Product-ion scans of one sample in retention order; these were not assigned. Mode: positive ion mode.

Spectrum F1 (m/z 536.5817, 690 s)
109.101 11
111.117 11
137.057 13
153.130 12
181.099 12
197.112 11
237.104 13
254.285 38
255.289 16
256.270 16
284.294 24
316.152 11
493.550 17
494.530 14
495.265 17
495.530 12
533.314 16
533.571 16
534.337 22
534.456 21
534.555 22
536.578 100

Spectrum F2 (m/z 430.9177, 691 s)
114.091 15
121.058 17
158.963 100
163.011 15
173.048 15
217.079 20
226.151 15
226.958 23
261.137 15
279.164 18
315.010 16
331.270 15
361.244 31
361.270 22
363.199 27
385.286 15
410.295 15
413.223 18
429.212 16
429.242 32
429.299 25
429.325 22

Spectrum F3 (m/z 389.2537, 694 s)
103.017 5
116.083 4
121.067 7
148.072 4
154.127 6
158.998 4
178.989 5
179.061 4
197.081 4
251.089 5
263.171 8
289.172 4
295.186 4
297.331 4
305.159 4
319.224 5
321.123 4
331.259 4
333.276 4
371.246 5
387.232 13
389.252 100

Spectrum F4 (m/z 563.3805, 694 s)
112.084 12
158.962 13
163.110 12
188.900 10
213.083 11
226.952 66
237.109 10
251.092 10
254.151 11
284.294 16
285.298 17
321.162 10
327.150 14
329.205 13
402.319 11
461.267 11
463.292 11
532.852 11
560.333 26
561.362 37
561.404 15
563.374 100

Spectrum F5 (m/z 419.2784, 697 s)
80.098 12
109.101 24
128.041 12
151.036 12
152.075 12
191.001 17
191.117 12
194.089 12
195.100 15
207.059 12
224.135 13
277.109 14
279.196 14
291.165 12
331.223 15
351.113 12
354.152 15
416.238 12
417.183 18
417.248 39
417.290 21
419.272 100

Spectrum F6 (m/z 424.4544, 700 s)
89.898 21
139.115 21
153.159 21
172.168 96
181.085 23
183.062 21
186.196 23
195.103 22
207.071 21
209.081 23
220.101 22
237.118 29
275.151 22
277.105 29
279.120 23
283.205 25
287.141 25
304.161 23
309.201 27
320.189 28
367.241 21
424.454 100

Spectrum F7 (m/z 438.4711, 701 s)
110.095 8
115.072 9
123.040 8
135.074 7
150.130 10
151.151 10
165.157 8
177.074 8
186.182 15
187.183 14
214.216 9
225.163 9
228.235 10
249.105 8
254.144 9
256.260 8
265.098 8
277.105 8
322.204 10
357.105 9
365.157 9
438.466 100

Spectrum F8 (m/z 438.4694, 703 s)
102.091 9
137.033 11
144.133 11
149.132 10
181.084 12
186.189 12
191.062 10
193.088 12
195.089 10
197.196 13
226.953 12
237.109 10
242.928 10
282.311 11
297.210 12
309.166 10
371.157 14
371.186 10
395.858 10
436.198 14
436.451 17
438.464 100

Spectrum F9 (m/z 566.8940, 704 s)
109.029 6
123.040 7
158.964 26
187.122 6
219.110 6
226.952 100
259.138 7
284.299 17
285.300 8
321.152 6
362.932 6
389.242 8
433.216 9
440.204 6
464.513 6
503.426 8
563.617 8
563.844 6
564.383 20
564.613 11
564.648 17
565.365 8

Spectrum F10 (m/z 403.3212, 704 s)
123.042 56
137.066 49
193.082 100
208.110 51
216.139 58
217.109 68
223.067 59
223.100 49
251.096 60
261.145 66
263.133 53
288.148 53
303.136 49
311.302 55
331.204 84
337.231 52
340.378 64
343.225 56
345.210 51
347.261 56
387.219 57
387.251 55

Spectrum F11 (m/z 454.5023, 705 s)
109.103 2
145.879 1
155.113 1
198.223 4
212.246 1
226.254 22
227.258 5
230.249 5
231.253 1
240.269 3
254.287 18
255.289 4
256.269 2
258.279 8
259.283 2
282.320 5
324.361 2
352.394 2
436.489 13
437.494 4
452.327 2
454.502 100

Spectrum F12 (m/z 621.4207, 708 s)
119.872 14
127.114 16
216.921 38
223.095 16
226.950 25
254.940 13
256.261 37
282.311 52
291.072 14
345.884 15
347.221 14
378.283 15
405.329 14
492.547 17
520.578 24
547.443 17
618.505 16
619.379 32
619.397 28
619.414 23
619.431 22
621.414 100

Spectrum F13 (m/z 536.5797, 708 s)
123.043 11
123.080 10
145.095 11
254.282 36
256.259 16
275.242 10
279.169 12
282.315 18
284.292 14
286.310 10
291.201 11
380.229 10
401.164 10
463.275 11
467.309 10
477.345 11
520.569 14
533.417 21
534.329 14
534.376 15
534.582 12
536.573 100

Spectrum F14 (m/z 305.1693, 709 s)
92.060 74
114.966 40
150.091 31
151.046 52
151.871 74
153.048 34
163.107 35
169.969 51
173.129 51
180.034 35
193.969 46
210.123 62
212.232 34
213.239 49
235.994 48
245.175 62
247.127 58
252.158 15
289.242 42
303.092 52
303.158 54
303.176 100

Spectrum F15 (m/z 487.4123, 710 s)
72.075 17
123.092 17
151.151 18
158.961 25
243.949 17
250.162 20
261.150 16
335.202 16
356.251 18
369.211 16
387.243 17
389.218 17
398.487 18
403.407 16
417.151 18
417.304 16
431.344 27
443.364 17
485.281 21
485.353 21
485.391 52
487.409 100

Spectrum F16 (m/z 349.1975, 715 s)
123.085 41
128.093 53
163.073 36
182.123 50
191.072 49
194.094 38
205.091 41
208.140 31
219.103 50
237.124 40
245.119 31
258.263 30
261.108 35
262.148 33
277.184 50
280.144 37
289.161 36
291.157 30
330.274 29
347.178 40
347.205 87
347.254 100

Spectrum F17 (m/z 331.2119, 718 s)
105.069 10
147.081 7
149.096 6
151.019 7
174.994 7
188.100 7
199.099 7
212.143 6
215.063 6
245.151 6
245.195 11
255.158 7
262.107 10
263.133 7
265.099 7
265.149 12
271.095 9
273.151 7
301.156 8
329.155 6
329.200 9
331.209 100

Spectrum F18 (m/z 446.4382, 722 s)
123.041 60
125.019 58
165.088 91
179.989 58
193.080 75
197.026 68
203.118 65
233.209 62
235.129 100
261.151 65
270.241 66
273.165 87
293.145 58
317.206 60
336.190 61
346.201 77
347.220 70
361.240 65
380.259 69
387.308 97
443.349 96
444.212 66

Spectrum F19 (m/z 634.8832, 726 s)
129.049 7
226.951 100
227.956 9
235.157 6
265.170 9
277.148 6
288.934 7
294.938 6
321.196 6
362.922 50
363.932 9
365.051 6
385.280 6
405.254 6
411.222 7
430.911 33
436.871 6
498.916 6
631.392 8
631.478 11
631.522 9
632.513 9

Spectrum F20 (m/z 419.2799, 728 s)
109.920 43
121.065 45
162.947 45
179.098 43
188.015 47
219.059 80
251.136 50
264.156 47
287.151 58
303.197 46
331.226 52
332.884 49
353.180 55
359.213 56
362.203 44
371.238 44
375.248 55
392.219 44
402.301 45
417.245 100
417.297 65
417.341 58

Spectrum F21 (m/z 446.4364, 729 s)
119.091 53
138.140 53
153.051 59
188.977 76
203.109 55
214.771 51
217.111 53
247.134 74
261.141 51
266.189 58
279.117 53
279.170 50
281.109 60
287.121 50
291.145 64
303.218 59
317.174 68
327.197 55
355.299 52
377.284 63
383.124 51
444.319 100

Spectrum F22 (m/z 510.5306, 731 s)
70.045 6
121.062 6
202.100 5
240.264 10
242.929 6
251.121 6
254.283 42
256.261 10
256.322 6
264.156 6
266.286 6
282.314 10
316.158 6
419.317 6
464.517 42
465.522 31
466.530 7
477.286 8
492.505 8
507.324 15
508.328 18
508.580 100

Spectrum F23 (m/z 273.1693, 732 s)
95.084 40
134.101 77
147.084 64
148.114 77
184.110 68
191.105 75
221.125 100
235.847 57
238.173 92

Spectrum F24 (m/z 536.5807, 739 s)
95.072 14
228.224 13
240.268 18
254.292 26
256.263 37
282.315 18
283.316 20
284.294 55
285.311 13
295.153 17
351.172 19
357.234 13
402.260 13
482.526 19
492.558 21
495.264 17
496.260 14
533.354 22
534.354 13
534.597 22
534.817 21
536.578 100

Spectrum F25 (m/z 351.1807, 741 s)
110.102 25
122.066 29
124.048 25
136.117 37
137.062 37
151.046 29
163.082 28
165.088 29
165.165 40
179.072 27
179.147 27
238.116 28
275.128 34
275.158 31
277.145 28
283.121 29
289.145 35
293.163 25
294.141 29
308.782 32
349.186 100
349.218 47

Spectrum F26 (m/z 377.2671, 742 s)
105.071 30
121.058 30
121.100 30
124.042 36
132.998 33
178.989 28
183.833 33
191.070 30
191.114 33
204.151 33
224.138 37
262.245 32
263.155 58
265.177 58
291.192 32
307.152 30
318.201 32
319.190 39
358.235 36
375.214 50
375.241 100
375.376 36

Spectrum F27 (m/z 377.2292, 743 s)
107.969 50
111.006 44
122.105 42
124.048 58
151.083 48
165.087 70
175.035 41
193.080 54
195.138 46
207.094 40
239.113 47
243.126 40
259.134 46
276.165 48
293.141 42
307.056 48
321.097 40
322.197 42
329.186 41
333.163 47
375.238 100
377.224 98

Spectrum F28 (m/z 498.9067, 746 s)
123.042 11
123.059 13
127.911 11
158.965 100
158.998 11
177.093 20
226.952 88
227.954 14
231.094 11
254.285 14
255.286 16
295.064 12
296.347 11
362.171 17
441.273 16
464.523 12
495.570 30
496.260 13
496.543 43
496.838 16
497.267 14
497.335 27

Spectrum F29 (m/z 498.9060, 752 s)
135.055 13
137.095 24
158.963 100
175.074 12
181.082 20
193.111 13
223.139 12
226.950 85
254.280 15
255.283 13
282.320 13
290.176 13
294.942 15
303.121 12
479.523 16
495.559 37
496.286 18
496.328 28
496.562 29
496.826 22
497.274 19
497.331 19

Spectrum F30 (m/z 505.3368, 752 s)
112.010 8
123.036 8
158.960 8
232.900 9
233.134 10
237.111 10
237.143 10
256.261 11
284.286 9
319.228 13
443.392 12
445.361 15
448.301 9
502.336 11
502.354 9
502.366 8
502.416 9
502.453 9
503.310 20
503.378 19
503.391 22
505.332 100

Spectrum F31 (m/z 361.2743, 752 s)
123.077 37
148.119 32
158.962 100
167.114 36
177.050 33
178.990 33
185.075 32
213.163 33
217.072 35
225.139 36
226.959 32
247.126 33
291.160 33
293.164 30
299.106 35
301.137 30
302.794 37
307.137 32
313.132 35
313.192 30
359.208 57
359.247 53

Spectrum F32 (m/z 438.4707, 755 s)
121.111 10
137.055 10
137.097 17
150.065 10
155.075 13
164.922 11
165.055 22
167.071 21
186.184 31
187.149 11
187.191 12
189.125 10
200.218 11
207.028 10
210.104 10
217.152 13
237.116 10
295.153 12
371.224 10
373.320 10
420.465 13
438.468 100

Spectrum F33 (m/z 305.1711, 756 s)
91.053 74
94.063 48
121.087 46
123.082 52
145.094 51
160.114 77
173.098 57
213.243 100
219.146 67
246.131 57
261.148 82
303.151 87

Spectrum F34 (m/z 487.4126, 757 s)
153.059 19
158.965 19
251.086 19
275.128 20
277.154 28
308.153 19
331.260 19
333.241 23
361.165 24
415.314 27
421.225 20
425.299 23
427.280 19
427.353 19
429.352 22
444.356 20
444.436 20
485.277 32
485.317 31
485.364 32
485.397 60
487.412 100

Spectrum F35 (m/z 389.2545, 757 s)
122.099 6
123.041 5
171.119 7
189.991 6
215.101 5
218.092 6
231.101 5
242.141 5
245.117 5
253.108 5
273.172 5
275.088 5
287.148 9
289.805 5
298.678 5
301.170 5
331.186 5
335.172 5
354.748 5
387.212 8
387.243 8
389.250 100

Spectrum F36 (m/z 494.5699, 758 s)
100.096 4
121.098 3
128.147 3
158.961 11
165.096 4
207.134 4
226.950 12
249.175 4
254.284 4
279.161 4
286.318 4
293.185 4
305.219 3
359.222 3
427.271 4
429.343 4
491.252 4
491.312 5
491.496 4
492.311 5
492.344 5
494.566 100

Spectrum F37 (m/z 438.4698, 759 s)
95.087 18
121.063 16
141.865 20
186.184 47
187.148 18
187.189 17
192.087 16
200.202 25
205.074 16
209.075 17
235.127 16
251.123 31
279.123 28
283.114 16
323.148 16
324.154 18
346.285 16
371.165 28
371.268 17
373.088 17
436.299 23
438.470 100

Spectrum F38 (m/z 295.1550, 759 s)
122.098 23
123.114 31
133.096 38
137.094 31
153.108 21
158.965 100
160.131 28
161.014 34
165.088 32
166.066 33
178.992 34
180.109 34
181.091 48
185.971 35
203.114 40
235.124 23
265.212 36
265.851 5
293.179 35

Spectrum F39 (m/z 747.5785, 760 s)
153.056 13
158.964 24
193.161 14
221.109 14
226.953 17
227.175 13
227.806 14
263.022 12
263.151 13
391.211 21
391.270 12
391.301 16
411.255 13
419.302 12
437.184 13
608.430 13
679.472 14
740.245 13
744.437 16
745.557 66
745.640 25
747.575 100

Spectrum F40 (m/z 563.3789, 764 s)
123.042 8
138.028 8
140.971 9
158.965 47
226.952 100
227.056 9
248.212 9
277.175 8
282.312 9
284.291 19
309.174 8
323.142 8
333.290 9
387.329 8
526.838 8
553.223 11
560.431 10
561.330 22
561.366 24
561.397 18
561.440 15
563.375 76

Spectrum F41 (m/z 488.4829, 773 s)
125.121 59
157.041 56
181.083 62
193.080 73
195.097 74
218.927 63
219.098 57
231.062 74
261.113 74
267.119 59
305.138 59
337.202 67
359.250 56
401.283 64
401.311 56
427.345 65
432.263 63
447.390 88
453.302 56
471.289 56
476.527 76
488.478 100

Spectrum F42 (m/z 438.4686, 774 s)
113.056 5
211.092 5
221.153 5
226.957 5
242.237 5
251.129 8
253.143 5
263.126 5
281.213 5
281.243 5
300.149 5
339.717 5
367.211 5
369.224 5
373.332 5
389.301 5
394.031 5
405.370 6
435.266 7
436.252 9
436.259 8
438.466 100

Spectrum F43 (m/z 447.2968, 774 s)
107.965 12
132.989 7
136.080 8
164.108 7
181.087 10
207.060 8
220.136 7
253.108 7
259.116 8
263.084 7
377.257 8
378.231 7
379.176 7
389.269 7
389.302 9
427.249 10
442.721 7
444.318 10
445.286 25
445.332 30
445.361 24
447.295 100

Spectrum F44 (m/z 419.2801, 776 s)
137.106 28
146.983 30
149.018 35
155.072 26
177.091 32
195.117 30
223.097 29
255.149 27
281.747 35
287.128 26
290.141 29
336.205 28
341.201 28
353.123 27
358.209 27
362.168 30
363.658 28
395.475 27
401.303 49
416.337 35
417.260 100
417.289 66

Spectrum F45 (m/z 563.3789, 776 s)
90.981 10
115.073 8
135.120 9
158.965 45
193.109 8
197.099 8
226.952 100
265.158 8
282.317 12
284.293 15
291.158 8
393.226 11
446.469 10
456.394 9
469.482 9
560.330 8
560.511 14
561.240 9
561.336 12
561.348 16
561.400 11
563.380 83

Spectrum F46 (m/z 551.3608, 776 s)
195.092 19
197.071 19
212.244 20
226.952 33
240.268 22
254.284 73
277.171 19
282.318 43
295.064 18
319.221 21
338.376 18
407.129 20
435.362 19
438.460 25
481.261 21
492.546 33
493.574 23
508.549 61
548.623 28
548.840 23
549.354 31
551.362 100

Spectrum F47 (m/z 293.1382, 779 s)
77.882 34
90.973 11
122.110 37
123.048 51
143.070 34
147.066 38
158.967 100
165.086 48
177.090 56
203.174 33
215.142 23
233.115 38
235.144 52
265.101 36
276.228 34
291.153 44
293.138 54

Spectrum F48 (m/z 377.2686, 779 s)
90.937 34
126.971 33
148.055 53
150.067 38
165.095 35
177.125 34
181.080 43
237.110 36
247.131 45
261.154 37
264.163 41
275.159 41
317.176 35
321.162 34
358.190 36
359.205 40
359.253 39
361.210 47
375.168 35
375.237 100
375.295 34
377.264 86

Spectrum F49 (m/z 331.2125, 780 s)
119.085 61
133.062 60
149.098 49
181.000 67
183.059 72
205.077 27
240.264 36
241.265 81
255.155 48
275.129 54
300.135 51
314.117 58
329.035 51
329.162 96
329.203 100

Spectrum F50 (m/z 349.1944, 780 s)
111.083 34
123.037 33
123.115 37
185.117 36
186.034 36
207.145 40
221.118 36
223.099 31
235.088 37
243.052 37
270.329 42
287.124 37
289.138 32
291.152 43
293.162 34
303.152 32
305.308 32
306.185 37
320.157 36
330.195 32
347.194 36
349.192 100

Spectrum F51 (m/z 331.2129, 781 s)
100.055 9
113.066 9
120.090 12
191.068 9
204.140 7
212.244 9
229.103 7
241.194 9
243.136 6
252.754 7
257.922 10
265.200 8
273.128 10
273.180 9
275.795 7
280.122 9
308.803 7
313.204 10
316.231 7
329.108 8
329.223 10
331.209 100

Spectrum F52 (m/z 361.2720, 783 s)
91.067 43
93.066 46
99.042 42
111.039 48
123.041 54
137.059 38
153.091 46
158.963 100
188.985 39
235.058 43
250.944 45
263.889 49
268.301 38
269.309 42
283.189 39
293.135 43
345.194 41
345.253 44
359.182 38
359.225 45
359.419 41
361.269 43

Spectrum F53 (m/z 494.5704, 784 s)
127.980 6
137.054 7
158.963 15
207.099 6
221.117 11
226.950 71
239.204 6
265.183 7
295.169 6
307.223 6
342.912 7
357.145 8
359.071 7
427.327 6
463.268 9
464.236 6
491.367 6
491.812 6
492.236 7
492.310 10
492.363 8
494.565 100

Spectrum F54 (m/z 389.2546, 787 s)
125.106 6
163.117 6
184.998 8
185.101 8
188.972 7
192.824 6
214.011 7
249.147 7
251.086 6
256.125 8
265.132 8
291.186 8
305.204 6
313.194 6
319.168 6
321.212 7
330.127 6
331.183 9
343.145 8
353.213 6
387.243 14
389.252 100

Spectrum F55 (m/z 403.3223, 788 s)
93.072 42
124.013 50
135.046 43
145.026 39
150.096 39
162.062 42
163.077 45
163.122 38
203.104 39
217.120 40
223.093 39
277.179 39
289.216 68
331.211 100
333.237 40
334.258 40
341.204 43
343.237 39
345.201 41
347.186 40
401.305 61
403.320 41

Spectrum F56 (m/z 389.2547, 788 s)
125.130 7
185.152 6
186.925 6
203.097 8
221.858 7
232.914 7
233.163 8
260.321 8
261.144 6
290.143 6
301.190 7
317.197 7
319.171 6
331.201 7
332.203 6
347.349 8
357.026 7
358.140 7
373.231 8
387.198 7
387.237 16
389.250 100

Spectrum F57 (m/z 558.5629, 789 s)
125.021 15
158.963 31
182.088 16
216.924 66
218.922 23
219.021 17
226.952 100
255.126 18
263.125 17
298.923 20
341.053 20
344.099 17
351.213 16
389.186 15
445.244 17
462.857 16
491.240 17
492.229 16
511.265 17
536.833 15
542.344 17
558.561 20

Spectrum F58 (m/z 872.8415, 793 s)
226.952 100
242.921 65
292.194 41
305.137 34
320.184 34
333.286 41
337.160 35
361.159 34
362.923 87
363.148 40
365.206 39
367.221 35
430.901 57
498.893 51
499.906 39
514.888 49
522.603 37
584.870 44
634.874 42
635.363 37
736.510 39
838.834 42

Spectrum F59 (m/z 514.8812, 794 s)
111.079 52
159.098 60
165.093 49
169.011 52
169.086 54
177.109 57
220.936 100
232.938 52
240.897 55
242.959 49
294.209 61
327.189 63
338.302 52
363.790 62
381.798 58
415.802 56
478.248 64
483.306 56
493.767 60
511.373 55
511.850 55
513.319 54

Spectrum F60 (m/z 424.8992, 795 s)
133.090 14
143.048 17
152.945 15
183.105 14
214.916 34
220.934 100
221.129 18
221.944 16
232.922 33
237.109 14
238.908 15
241.045 15
273.084 18
288.923 58
298.880 18
314.085 17
315.844 17
343.679 17
353.927 14
395.260 17
422.259 19
423.201 14

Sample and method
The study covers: Acropora, Porites
Mass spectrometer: maXis
This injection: material: coral or algae tissue disc; setting: Malden island; method: maXis qTOF positive mode; extract: 70% methanol; transect sample: A
Title: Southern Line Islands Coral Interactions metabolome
